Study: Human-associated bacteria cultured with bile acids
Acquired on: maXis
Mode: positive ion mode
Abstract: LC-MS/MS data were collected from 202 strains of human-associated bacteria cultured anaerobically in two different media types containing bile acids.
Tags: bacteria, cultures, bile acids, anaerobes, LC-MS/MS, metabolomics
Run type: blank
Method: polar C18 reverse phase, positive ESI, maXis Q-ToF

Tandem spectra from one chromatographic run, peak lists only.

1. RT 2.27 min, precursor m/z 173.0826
mz	rel. int.
90.9034	999
84.9610	248
92.8989	151
88.0144	116
79.0576	97
133.9252	90
119.0272	78
149.9478	78
104.0069	71
117.0464	71

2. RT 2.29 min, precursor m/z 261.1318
mz	rel. int.
261.1310	999
112.9950	160
156.9945	100
159.0796	98
129.0696	88
152.0662	79
200.9226	79
154.9364	73
185.0984	71
205.1193	71

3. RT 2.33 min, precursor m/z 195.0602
mz	rel. int.
135.0446	999
107.0499	668
108.0553	113
116.9392	78
190.9207	70
99.9471	54
188.9267	52
136.0473	51
105.0449	48
162.9001	47

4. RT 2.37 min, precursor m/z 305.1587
mz	rel. int.
305.1573	999
158.0714	110
191.0641	105
207.0178	94
84.0810	89
256.9424	72
258.8735	72
164.9849	70
182.8909	65
211.1154	65

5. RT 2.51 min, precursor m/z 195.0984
mz	rel. int.
135.0442	999
107.0494	711
84.9600	149
109.0114	110
136.0497	107
109.0504	95
103.9578	84
105.0431	77
98.0586	72
171.9540	72

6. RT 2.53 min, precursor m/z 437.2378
mz	rel. int.
437.2346	999
284.6918	139
235.0812	132
323.9623	132
350.8386	125
365.2774	116
401.1493	116
170.9092	112
97.0626	110
261.1327	105

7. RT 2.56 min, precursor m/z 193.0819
mz	rel. int.
135.0440	999
107.0491	408
90.9044	152
113.9635	87
124.0915	83
144.9210	81
164.9863	78
81.0704	74
106.0522	74
172.0147	70

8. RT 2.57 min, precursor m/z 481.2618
mz	rel. int.
481.2616	999
259.1376	114
80.9535	110
341.3715	106
269.0540	100
389.9574	96
117.0641	94
360.8113	90
370.6761	88
128.9563	84

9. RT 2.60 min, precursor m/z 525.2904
mz	rel. int.
525.2871	999
334.9918	203
136.0401	184
283.1243	162
205.0582	149
330.0865	149
218.9125	146
141.0703	122
305.1184	122
338.8965	122

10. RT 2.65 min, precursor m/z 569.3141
mz	rel. int.
569.3167	999
428.7818	93
537.8072	91
128.0712	88
355.9814	84
540.0037	81
304.8807	79
324.1312	77
327.0055	77
163.0790	72

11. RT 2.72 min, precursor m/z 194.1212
mz	rel. int.
135.0438	999
107.0510	538
180.9143	101
186.9390	94
133.9629	92
132.9589	87
148.8996	83
174.8814	79
181.1326	79
160.9038	77

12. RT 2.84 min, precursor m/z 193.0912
mz	rel. int.
135.0444	999
107.0500	961
136.0490	168
143.9457	117
129.9585	104
118.9642	93
146.9813	89
102.9493	87
104.9672	87
172.9593	87

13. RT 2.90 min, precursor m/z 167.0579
mz	rel. int.
84.9602	999
151.0265	250
75.0262	195
146.0417	118
82.0685	109
103.9771	92
103.0565	84
156.9735	84
138.9665	82
153.0212	82

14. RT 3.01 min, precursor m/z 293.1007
mz	rel. int.
84.9606	999
115.9605	178
151.9814	150
203.0240	150
261.0157	138
250.8879	135
128.0643	128
174.8976	128
88.9525	121
163.1546	116

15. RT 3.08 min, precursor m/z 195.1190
mz	rel. int.
107.0513	999
135.0450	802
85.9434	132
91.0591	109
157.0875	88
80.0490	78
156.9658	75
109.0735	66
83.0840	62
111.0563	60

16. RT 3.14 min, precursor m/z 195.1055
mz	rel. int.
135.0438	999
107.0511	336
145.0668	116
121.0168	83
109.9609	80
137.0466	75
128.9852	70
188.9250	70
136.1138	68
98.0587	65

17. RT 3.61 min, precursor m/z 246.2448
mz	rel. int.
246.2439	999
154.9767	131
218.1445	103
124.0923	89
235.0185	89
177.0088	82
76.9308	73
241.0437	73
118.9184	68
134.9315	68

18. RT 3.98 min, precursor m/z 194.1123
mz	rel. int.
135.0446	999
107.0502	724
77.0412	126
136.0478	121
108.0563	92
135.1491	86
158.0971	74
97.9670	70
95.0525	60
131.9712	58

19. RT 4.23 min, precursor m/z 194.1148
mz	rel. int.
135.0451	999
107.0488	547
136.0480	117
167.9997	117
131.9538	98
84.9575	85
79.0576	80
116.9330	78
169.9361	78
111.0136	66

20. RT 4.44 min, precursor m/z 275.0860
mz	rel. int.
256.2636	999
102.0915	751
88.0730	601
84.9564	503
257.2694	418
234.9202	372
134.9275	326
108.9759	307
198.9084	307
272.2556	287

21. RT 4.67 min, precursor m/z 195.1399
mz	rel. int.
135.0444	999
107.0489	337
98.0589	137
136.0461	126
149.9655	75
108.0542	71
121.1034	62
170.9684	62
91.0541	61
149.1221	47

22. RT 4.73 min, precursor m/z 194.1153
mz	rel. int.
135.0440	999
107.0494	492
136.0463	395
98.9588	84
77.0404	81
81.9352	79
124.9876	79
150.9787	71
107.9301	66
140.0297	65

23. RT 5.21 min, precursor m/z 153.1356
mz	rel. int.
153.1393	999
80.0576	104
141.0224	93
126.1068	77
134.0120	52
83.0560	44

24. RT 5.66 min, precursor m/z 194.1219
mz	rel. int.
135.0438	999
107.0499	503
125.0992	109
136.0479	103
121.0344	90
154.8695	80
108.0520	78
122.0195	67
94.0640	54

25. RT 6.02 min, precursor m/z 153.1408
mz	rel. int.
153.1391	999
113.9440	145
108.0715	109
111.0026	84

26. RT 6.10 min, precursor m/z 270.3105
mz	rel. int.
186.2204	999
97.9909	347
187.2253	324
102.1311	305
150.0486	244
79.0539	234
211.0386	202
211.1040	197
212.0777	183
123.1140	178

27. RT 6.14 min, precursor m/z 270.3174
mz	rel. int.
270.3177	999
186.2222	377
132.9924	81
203.8756	81
185.8677	79
213.8183	72
265.1254	72
90.0541	71
195.1217	71
135.0140	64

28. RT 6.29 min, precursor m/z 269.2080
mz	rel. int.
186.2247	999
254.2499	161
135.1142	139
82.9479	128
85.1022	125
187.2260	125
244.0274	114
212.2378	111
213.1299	111
229.9537	107

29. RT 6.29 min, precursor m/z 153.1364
mz	rel. int.
153.1395	999
125.1115	279
135.0973	81
96.0798	77
84.9384	43

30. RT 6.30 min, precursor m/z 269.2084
mz	rel. int.
186.2222	999
142.9585	550
184.2069	528
206.0771	517
167.9900	483
164.9337	438
100.0801	427
102.1280	404
102.9550	404
182.9987	393

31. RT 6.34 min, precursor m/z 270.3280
mz	rel. int.
186.2206	999
81.0708	279
235.0891	263
236.8849	215
263.1006	215
184.2094	193
260.0986	172
188.2321	166
245.0640	145
211.0639	107

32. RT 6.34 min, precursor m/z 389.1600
mz	rel. int.
247.0457	999
287.0568	427
229.0374	336
211.0247	292
305.0681	261
323.0729	246
248.0500	219
288.0658	149
325.0642	142
269.0504	135

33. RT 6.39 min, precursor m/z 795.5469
mz	rel. int.
795.5449	999
388.8570	189
412.8674	184
377.2481	171
173.0467	138
341.1816	133
226.9442	120
622.7653	118
362.7755	115
459.3121	115

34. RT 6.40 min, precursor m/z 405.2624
mz	rel. int.
405.2610	999
199.0259	115
117.0362	82
205.0884	82
269.0738	76
125.0012	64
184.0757	63
107.0840	61
174.9755	60
382.2371	60

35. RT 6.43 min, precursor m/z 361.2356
mz	rel. int.
361.2381	999
90.9773	144
158.9640	79
105.0328	47
82.9976	42
79.0036	39
249.1096	37
359.2273	35
226.9523	34
311.1158	34

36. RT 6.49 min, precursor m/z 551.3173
mz	rel. int.
245.1458	999
490.2204	921
175.1128	796
184.8858	749
343.1266	749
189.0529	687
90.9761	656
199.0897	656
140.0676	624
266.8783	562

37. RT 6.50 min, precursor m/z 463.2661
mz	rel. int.
463.2711	999
200.9485	116
184.0708	110
200.0711	101
380.0747	87
461.2516	81
171.0678	79
123.1176	72
126.9993	70
446.2067	70

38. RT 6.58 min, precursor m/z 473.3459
mz	rel. int.
473.3435	999
200.9550	111
135.0015	67
209.0772	60
209.9183	58
471.3406	55
287.1612	53
222.9635	42
273.0476	40
226.9565	40

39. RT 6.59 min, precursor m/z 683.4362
mz	rel. int.
683.4313	999
346.2084	114
421.0162	107
234.9703	87
158.9579	78
140.0679	69
302.9002	69
404.7528	69
455.9985	66
226.9497	64

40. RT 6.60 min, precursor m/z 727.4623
mz	rel. int.
727.4562	999
320.8618	308
666.4810	261
426.2021	162
317.9199	106
302.8499	104
174.9553	102
226.9527	99
146.9829	97
264.9330	97

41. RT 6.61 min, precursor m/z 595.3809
mz	rel. int.
595.3827	999
200.9531	128
252.8751	91
346.7870	77
253.8778	73
221.1222	65
128.9521	61
299.0091	57
516.3307	56
392.2290	52

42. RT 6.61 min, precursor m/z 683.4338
mz	rel. int.
683.4307	999
326.8959	168
362.8523	163
226.9604	132
546.3477	129
230.9144	124
422.9974	119
324.8259	114
322.8613	106
218.9200	104

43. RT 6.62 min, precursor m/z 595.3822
mz	rel. int.
595.3860	999
252.8762	251
184.8879	230
368.0208	110
256.9095	97
312.3039	95
457.2155	95
104.9939	93
264.9261	93
546.1085	90

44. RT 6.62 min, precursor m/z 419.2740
mz	rel. int.
419.2755	999
80.9470	340
242.8509	148
371.2648	129
92.0588	108
199.0891	103
299.0635	103
82.9473	101
340.0279	96
184.8907	87

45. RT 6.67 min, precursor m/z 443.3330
mz	rel. int.
443.3353	999
90.9766	100
128.9586	61
441.3241	56
207.1795	37
184.1042	33
262.8714	32
133.0995	23
130.9427	21
174.0087	21

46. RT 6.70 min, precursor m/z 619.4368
mz	rel. int.
619.4398	999
540.0038	699
477.9925	373
558.0192	209
476.0005	150
393.9670	86
541.0084	85
413.9690	81
415.9704	72
455.9917	71

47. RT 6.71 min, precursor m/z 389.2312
mz	rel. int.
389.2289	999
184.8877	260
387.2961	136
111.0391	88
136.0686	80
149.1358	69
252.8716	63
325.3322	63
277.1109	61
328.9938	59

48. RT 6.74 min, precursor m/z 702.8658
mz	rel. int.
184.0737	999
226.9517	542
185.0757	114
158.9630	82
90.9764	81
362.9254	70
362.8532	43
541.1621	39
198.1300	37
207.1422	37

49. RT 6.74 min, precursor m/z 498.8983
mz	rel. int.
158.9666	999
184.8916	450
226.9541	411
90.9761	383
252.8790	198
496.3210	162
183.0633	136
182.9001	130
313.1601	111
296.8676	107

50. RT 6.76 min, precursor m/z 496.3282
mz	rel. int.
226.9526	999
90.9779	767
158.9645	614
496.3346	535
226.8772	125
493.7502	125
83.0614	84
292.8807	79
360.1019	67
240.2616	65

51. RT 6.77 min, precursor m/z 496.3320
mz	rel. int.
158.9666	999
496.3290	906
226.9525	880
90.9766	621
294.8606	207
83.0603	131
343.2243	115
76.9385	88
215.0872	84
334.3180	78

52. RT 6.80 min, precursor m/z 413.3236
mz	rel. int.
413.3246	999
343.2207	88
275.9138	86
353.2443	86
411.3042	82
395.2525	60

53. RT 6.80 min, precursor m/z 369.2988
mz	rel. int.
369.2966	999
169.0974	121
187.0261	105
86.0943	96
90.9801	88
169.0054	84
164.9228	82
222.9078	79
197.0631	75
288.0562	75

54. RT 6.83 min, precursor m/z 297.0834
mz	rel. int.
283.0307	999
281.0500	737
184.8865	556
158.9638	378
265.0224	375
266.9988	364
90.9781	324
225.0533	227
284.0318	178
226.0460	165

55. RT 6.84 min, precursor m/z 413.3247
mz	rel. int.
413.3230	999
343.2267	75
195.0987	71
222.1251	71
198.0483	60
411.3045	55
97.0300	53
340.9552	51
260.0279	49
156.0127	47

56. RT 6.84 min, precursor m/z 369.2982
mz	rel. int.
369.2966	999
184.8881	284
213.0163	132
264.0931	124
252.8780	119
186.9115	112
324.3547	107
310.1594	96
254.1584	91
367.7210	91

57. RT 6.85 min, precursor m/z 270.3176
mz	rel. int.
270.3160	999
186.2203	110
187.2279	103
184.2071	48
102.1290	42
148.0924	34
188.2347	30
135.1150	27
253.1493	26
94.0668	26

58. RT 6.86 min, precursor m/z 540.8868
mz	rel. int.
200.9526	999
256.2667	739
284.2955	583
311.2933	537
312.2985	305
90.9791	253
302.3064	186
226.8744	175
283.2615	152
431.8590	142

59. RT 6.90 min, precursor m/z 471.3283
mz	rel. int.
471.3315	999
200.9532	234
90.9764	93
289.0839	81
212.2371	78
268.9304	78
329.2019	78
236.1434	76
452.3938	75
95.0109	71

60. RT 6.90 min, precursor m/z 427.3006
mz	rel. int.
427.2957	999
90.9765	959
158.9637	394
226.9520	212
204.9914	122
323.2714	85
329.1670	67
184.8904	66
311.0643	59
185.8787	56
